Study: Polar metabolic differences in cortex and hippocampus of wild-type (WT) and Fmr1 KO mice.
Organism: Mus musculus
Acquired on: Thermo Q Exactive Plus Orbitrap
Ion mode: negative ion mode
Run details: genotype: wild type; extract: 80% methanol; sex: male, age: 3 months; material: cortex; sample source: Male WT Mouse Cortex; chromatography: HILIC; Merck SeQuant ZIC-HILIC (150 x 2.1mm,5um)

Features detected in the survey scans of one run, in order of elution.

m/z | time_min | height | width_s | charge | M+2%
108.038 | 4.41 | 3.1e4 | 6 | - | -
437.214 | 4.43 | 1.7e5 | 27 | - | -
249.055 | 4.43 | 9.3e4 | 26 | - | -
138.066 | 4.43 | 5.8e4 | 6 | - | -
281.099 | 4.43 | 5.6e4 | 26 | - | -
215.067 | 4.43 | 3.3e4 | 20 | - | -
262.067 | 4.46 | 3.4e4 | 22 | - | -
204.913 | 4.48 | 3.6e4 | 38 | - | -
132.056 | 4.50 | 2.5e5 | 6 | - | -
221.030 | 4.50 | 3.6e4 | 19 | - | -
90.008 | 4.53 | 2.3e5 | 6 | - | -
110.975 | 4.53 | 1.9e5 | 20 | - | -
73.028 | 4.53 | 1.1e5 | 26 | - | -
118.040 | 4.55 | 1.5e5 | 6 | - | -
133.051 | 4.55 | 1.0e5 | 6 | - | -
149.046 | 4.55 | 6.9e4 | 6 | - | -
114.018 | 4.55 | 6.1e4 | 13 | - | -
116.024 | 4.55 | 5.3e4 | 4 | - | -
125.035 | 4.55 | 4.3e4 | 12 | - | -
108.055 | 4.55 | 4.0e4 | 13 | - | -
214.072 | 4.55 | 4.0e4 | 12 | - | -
156.056 | 4.55 | 3.4e4 | 6 | - | -
119.024 | 4.55 | 3.3e4 | 6 | - | -
158.046 | 4.55 | 3.0e4 | 4 | - | -
103.998 | 4.58 | 5.5e4 | 111 | - | -
258.921 | 4.58 | 4.3e4 | 25 | - | -
718.028 | 4.58 | 3.5e4 | 14 | - | -
167.001 | 4.60 | 9.6e4 | 23 | - | -
144.029 | 4.60 | 4.8e4 | 30 | - | -
213.143 | 4.60 | 3.3e4 | 56 | - | -
168.049 | 4.63 | 5.8e4 | 63 | - | -
103.058 | 4.63 | 3.6e4 | 42 | - | -
126.091 | 4.63 | 3.0e4 | 14 | - | -
91.029 | 4.65 | 1.6e5 | 4 | - | -
315.168 | 4.65 | 3.2e4 | 68 | - | -
470.159 | 4.65 | 3.0e4 | 14 | - | -
462.174 | 4.67 | 2.8e5 | 15 | 1 | 6
131.035 | 4.67 | 1.9e5 | 6 | - | -
118.040 | 4.67 | 1.6e5 | 6 | - | -
92.024 | 4.67 | 1.6e5 | 6 | - | -
134.035 | 4.67 | 1.5e5 | 6 | - | -
186.078 | 4.67 | 1.2e5 | 6 | - | -
122.035 | 4.67 | 1.1e5 | 6 | - | -
147.067 | 4.67 | 1.1e5 | 6 | - | -
133.051 | 4.67 | 1.1e5 | 6 | - | -
108.019 | 4.67 | 9.5e4 | 38 | - | -
189.077 | 4.67 | 9.5e4 | 6 | - | -
162.066 | 4.67 | 8.9e4 | 6 | - | -
198.078 | 4.67 | 8.7e4 | 6 | - | -
93.008 | 4.67 | 6.5e4 | 7 | - | -
110.035 | 4.67 | 6.5e4 | 6 | - | -
172.062 | 4.67 | 6.5e4 | 6 | - | -
173.046 | 4.67 | 6.0e4 | 6 | - | -
160.051 | 4.67 | 5.8e4 | 6 | - | -
213.089 | 4.67 | 5.5e4 | 6 | - | -
108.055 | 4.67 | 5.4e4 | 4 | - | -
161.082 | 4.67 | 5.1e4 | 6 | - | -
134.071 | 4.67 | 5.1e4 | 6 | - | -
149.046 | 4.67 | 5.0e4 | 7 | - | -
125.034 | 4.67 | 4.9e4 | 6 | - | -
184.062 | 4.67 | 4.8e4 | 6 | - | -
146.035 | 4.67 | 4.8e4 | 10 | - | -
99.019 | 4.67 | 4.6e4 | 6 | - | -
100.039 | 4.67 | 4.4e4 | 36 | - | -
116.024 | 4.67 | 4.3e4 | 6 | - | -
166.010 | 4.67 | 4.2e4 | 7 | - | -
158.071 | 4.67 | 3.9e4 | 6 | - | -
166.061 | 4.67 | 3.9e4 | 6 | - | -
174.077 | 4.67 | 3.9e4 | 4 | - | -
111.055 | 4.67 | 3.9e4 | 9 | - | -
150.030 | 4.67 | 3.7e4 | 9 | - | -
96.008 | 4.67 | 3.6e4 | 61 | - | -
210.078 | 4.67 | 3.6e4 | 7 | - | -
183.067 | 4.67 | 3.4e4 | 9 | - | -
111.008 | 4.67 | 3.4e4 | 20 | - | -
164.046 | 4.67 | 3.2e4 | 6 | - | -
124.039 | 4.67 | 3.2e4 | 46 | - | -
135.055 | 4.67 | 3.0e4 | 13 | - | -
166.024 | 4.70 | 4.7e4 | 17 | - | -
147.044 | 4.72 | 1.1e5 | 10 | - | -
166.010 | 4.72 | 5.6e4 | 20 | - | -
143.107 | 4.75 | 2.4e5 | 62 | - | -
130.050 | 4.77 | 1.6e5 | 36 | - | -
180.033 | 4.77 | 1.1e5 | 63 | - | -
167.016 | 4.77 | 5.1e4 | 6 | - | -
113.023 | 4.77 | 4.6e4 | 22 | - | -
79.956 | 4.77 | 4.3e4 | 7 | - | -
175.012 | 4.77 | 4.0e4 | 19 | - | -
190.017 | 4.79 | 3.7e4 | 22 | - | -
266.048 | 4.79 | 3.3e4 | 16 | - | -
189.003 | 4.82 | 1.1e5 | 36 | - | -
305.037 | 4.82 | 9.6e4 | 27 | - | -
481.194 | 4.82 | 7.1e4 | 30 | - | -
280.042 | 4.82 | 6.0e4 | 17 | - | -
569.254 | 4.82 | 5.4e4 | 27 | - | -
231.044 | 4.82 | 5.0e4 | 19 | - | -
187.999 | 4.82 | 3.8e4 | 19 | - | -
169.061 | 4.82 | 3.7e4 | 27 | - | -
124.006 | 4.82 | 3.4e4 | 22 | - | -
119.049 | 4.82 | 3.0e4 | 14 | - | -
509.114 | 4.82 | 1.0e5 | 17 | - | -
110.024 | 4.84 | 8.6e4 | 27 | - | -
454.151 | 4.84 | 7.4e4 | 24 | 1 | -
156.066 | 4.84 | 7.1e4 | 39 | - | -
106.980 | 4.84 | 5.9e4 | 23 | - | -
79.956 | 4.84 | 4.7e4 | 12 | - | -
185.056 | 4.84 | 4.1e4 | 23 | - | -
84.008 | 4.84 | 3.5e4 | 51 | - | -
82.953 | 4.84 | 3.2e4 | 16 | - | -
432.070 | 4.84 | 3.0e4 | 15 | - | -
174.016 | 4.84 | 3.0e4 | 16 | - | -
494.122 | 4.85 | 8.4e4 | 20 | - | -
432.107 | 4.85 | 3.3e4 | 26 | - | -
281.036 | 4.87 | 1.5e5 | 25 | 1 | -
433.106 | 4.87 | 6.2e4 | 14 | 1 | -
281.018 | 4.87 | 5.3e4 | 23 | - | -
531.097 | 4.87 | 5.2e4 | 17 | 1 | -
179.016 | 4.87 | 4.9e4 | 12 | - | -
90.008 | 4.89 | 2.1e5 | 13 | - | -
163.039 | 4.89 | 1.0e5 | 20 | - | -
142.050 | 4.89 | 9.3e4 | 38 | - | -
91.029 | 4.91 | 2.4e5 | 14 | - | -
120.056 | 4.91 | 2.0e5 | 14 | - | -
130.040 | 4.91 | 2.0e5 | 7 | - | -
131.035 | 4.91 | 2.0e5 | 7 | - | -
118.040 | 4.91 | 1.9e5 | 7 | - | -
157.051 | 4.91 | 1.9e5 | 13 | - | -
148.051 | 4.91 | 1.8e5 | 14 | - | -
171.067 | 4.91 | 1.8e5 | 22 | - | -
121.051 | 4.91 | 1.7e5 | 7 | - | -
134.035 | 4.91 | 1.5e5 | 14 | - | -
150.066 | 4.91 | 1.5e5 | 16 | - | -
136.051 | 4.91 | 1.4e5 | 7 | - | -
105.045 | 4.91 | 1.4e5 | 14 | - | -
175.062 | 4.91 | 1.4e5 | 6 | - | -
163.062 | 4.91 | 1.3e5 | 14 | - | -
159.067 | 4.91 | 1.3e5 | 9 | - | -
123.055 | 4.91 | 1.1e5 | 20 | - | -
133.051 | 4.91 | 1.1e5 | 9 | - | -
186.078 | 4.91 | 1.1e5 | 7 | - | -
147.067 | 4.91 | 1.1e5 | 14 | - | -
144.056 | 4.91 | 1.0e5 | 7 | - | -
162.066 | 4.91 | 1.0e5 | 9 | - | -
107.024 | 4.91 | 9.4e4 | 14 | - | -
124.050 | 4.91 | 9.3e4 | 14 | - | -
422.088 | 4.91 | 8.5e4 | 19 | - | -
146.071 | 4.91 | 8.5e4 | 14 | - | -
189.077 | 4.91 | 8.1e4 | 9 | - | -
198.078 | 4.91 | 7.8e4 | 12 | - | -
172.062 | 4.91 | 7.8e4 | 6 | - | -
110.035 | 4.91 | 7.6e4 | 12 | - | -
177.077 | 4.91 | 7.3e4 | 7 | - | -
187.062 | 4.91 | 6.6e4 | 6 | - | -
202.073 | 4.91 | 6.5e4 | 6 | - | -
200.056 | 4.91 | 6.5e4 | 19 | - | -
149.046 | 4.91 | 6.4e4 | 6 | - | -
116.024 | 4.91 | 6.1e4 | 6 | - | -
160.051 | 4.91 | 5.9e4 | 6 | - | -
216.088 | 4.91 | 5.9e4 | 7 | - | -
137.035 | 4.91 | 5.7e4 | 20 | - | -
190.072 | 4.91 | 5.6e4 | 26 | - | -
161.082 | 4.91 | 5.3e4 | 6 | - | -
95.024 | 4.91 | 5.2e4 | 14 | - | -
555.239 | 4.91 | 5.2e4 | 33 | - | -
125.034 | 4.91 | 5.2e4 | 14 | - | -
178.009 | 4.91 | 5.0e4 | 17 | - | -
119.024 | 4.91 | 5.0e4 | 7 | - | -
184.062 | 4.91 | 4.9e4 | 7 | - | -
96.055 | 4.91 | 4.9e4 | 13 | - | -
210.078 | 4.91 | 4.8e4 | 6 | - | -
134.071 | 4.91 | 4.8e4 | 12 | - | -
94.029 | 4.91 | 4.7e4 | 30 | - | -
146.035 | 4.91 | 4.6e4 | 6 | - | -
108.055 | 4.91 | 4.5e4 | 12 | - | -
156.056 | 4.91 | 4.5e4 | 6 | - | -
133.040 | 4.91 | 4.5e4 | 6 | - | -
139.050 | 4.91 | 4.3e4 | 13 | - | -
201.077 | 4.91 | 4.3e4 | 12 | - | -
200.093 | 4.91 | 4.2e4 | 6 | - | -
135.055 | 4.91 | 4.1e4 | 12 | - | -
123.019 | 4.91 | 3.9e4 | 12 | - | -
99.019 | 4.91 | 3.9e4 | 22 | - | -
214.073 | 4.91 | 3.8e4 | 6 | - | -
151.050 | 4.91 | 3.7e4 | 42 | - | -
307.062 | 4.91 | 3.7e4 | 23 | - | -
174.077 | 4.91 | 3.7e4 | 6 | - | -
242.104 | 4.91 | 3.7e4 | 5 | - | -
164.046 | 4.91 | 3.6e4 | 6 | - | -
166.061 | 4.91 | 3.6e4 | 17 | - | -
327.085 | 4.91 | 3.5e4 | 47 | - | -
119.060 | 4.91 | 3.5e4 | 6 | - | -
111.015 | 4.91 | 3.4e4 | 13 | - | -
120.019 | 4.91 | 3.4e4 | 6 | - | -
97.039 | 4.91 | 3.3e4 | 19 | - | -
152.046 | 4.91 | 3.3e4 | 6 | - | -
164.082 | 4.91 | 3.2e4 | 14 | - | -
138.030 | 4.91 | 3.2e4 | 6 | - | -
123.901 | 4.91 | 3.1e4 | 36 | - | -
381.006 | 4.92 | 3.1e4 | 29 | - | -
82.028 | 4.94 | 1.6e5 | 27 | - | -
